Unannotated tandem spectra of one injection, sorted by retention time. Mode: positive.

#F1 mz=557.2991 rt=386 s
104.1066:56 171.1191:52 184.0716:57 199.2338:62 208.0466:54 236.1732:53 239.2335:97 282.8678:58 285.8818:56 313.2778:86 385.4701:61 416.1790:100 447.2560:64 536.3141:54

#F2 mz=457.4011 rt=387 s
100.1146:55 115.0880:46 116.0678:82 158.0814:100 286.2003:64 342.2603:82 354.3418:47 356.6707:50 357.1557:49 380.3092:52 382.3242:61 398.3229:98 399.3265:98 457.3971:95

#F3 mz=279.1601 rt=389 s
55.0059:66 118.0278:68 131.0867:70 133.0639:59 149.0236:100 180.9677:78 184.0772:65 185.1318:61 196.1004:63 212.0858:62 219.1818:66 229.0587:62 264.1325:57 277.1901:84

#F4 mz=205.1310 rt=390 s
115.9654:42 116.9697:34 117.9564:17 118.9203:27 120.9539:31 124.9617:27 132.9481:28 133.9759:15 138.9630:100 148.9578:30 157.1268:42 174.9919:34 185.0559:35 199.0125:23

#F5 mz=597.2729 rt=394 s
109.1102:7 207.1402:7 210.0926:7 267.1451:8 269.1495:7 283.0351:9 333.1247:7 335.2204:8 340.2167:8 393.9211:8 537.2570:9 567.2660:13 595.2418:12 597.2702:100

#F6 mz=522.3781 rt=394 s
105.1122:16 184.0733:73 201.1317:15 236.1454:40 237.1662:17 242.2819:20 265.1061:24 265.1580:17 274.1488:15 345.2426:14 403.9467:14 504.3657:20 505.3827:15 522.3793:100

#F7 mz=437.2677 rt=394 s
199.9198:28 201.0047:29 211.0659:28 215.1364:29 223.0980:34 253.1055:32 259.9785:27 266.2822:100 272.1488:30 274.1093:30 299.1667:63 308.1462:29 361.2900:29 437.2638:34

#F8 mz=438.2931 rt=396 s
139.0705:17 184.0737:17 246.0529:17 264.1541:16 266.2872:28 284.2908:19 300.3214:18 303.1737:16 318.0811:20 358.0550:17 365.8591:16 389.2931:16 419.4005:16 438.2891:100

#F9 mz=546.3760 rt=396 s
104.0192:32 136.9335:31 184.0736:63 235.1311:32 243.2790:33 292.1514:32 319.2215:32 336.9461:31 340.0257:30 411.1186:32 445.7794:30 457.2930:48 485.2478:39 546.3796:100

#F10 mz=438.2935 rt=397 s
245.1580:9 266.2828:14 279.1910:8 284.2967:13 302.9315:9 325.1631:9 339.1166:10 357.1446:9 375.2662:8 403.8431:8 419.2581:9 420.2859:11 435.3071:9 438.2880:100

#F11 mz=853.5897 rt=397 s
107.9657:25 117.0888:29 151.0246:22 227.1253:21 369.8946:21 379.2123:23 453.2278:22 512.7490:21 710.7043:22 723.7153:24 746.9003:23 755.3389:26 846.2462:22 853.5874:100

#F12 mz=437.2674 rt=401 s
98.9827:36 120.0863:21 163.0670:21 167.0817:24 173.1141:24 177.0883:22 230.1167:25 242.0671:26 266.2831:77 293.1699:25 336.8955:41 357.2462:26 364.2562:37 437.2662:100

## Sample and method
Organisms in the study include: Acropora, Porites
MS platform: maXis
Preparation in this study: Tissue discs extracted in 70% methanol/30% water; Bruker maXis qTOF, water-acetonitrile gradient with 0.1% formic acid, 0.5 ml/min, positive mode data-dependent MS/MS.
Study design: Coral holobionts on remote reef islands were sampled along transects across the interface with competing algae or other corals. Samples A to E run from coral, through the interaction zone, into the competitor. The study tests how self versus non-self interactions change the coral metabolome.
Material: coral or algae tissue disc
Extract: 70% methanol
Method: maXis qTOF positive mode
Health: black reef (iron enriched)
Title: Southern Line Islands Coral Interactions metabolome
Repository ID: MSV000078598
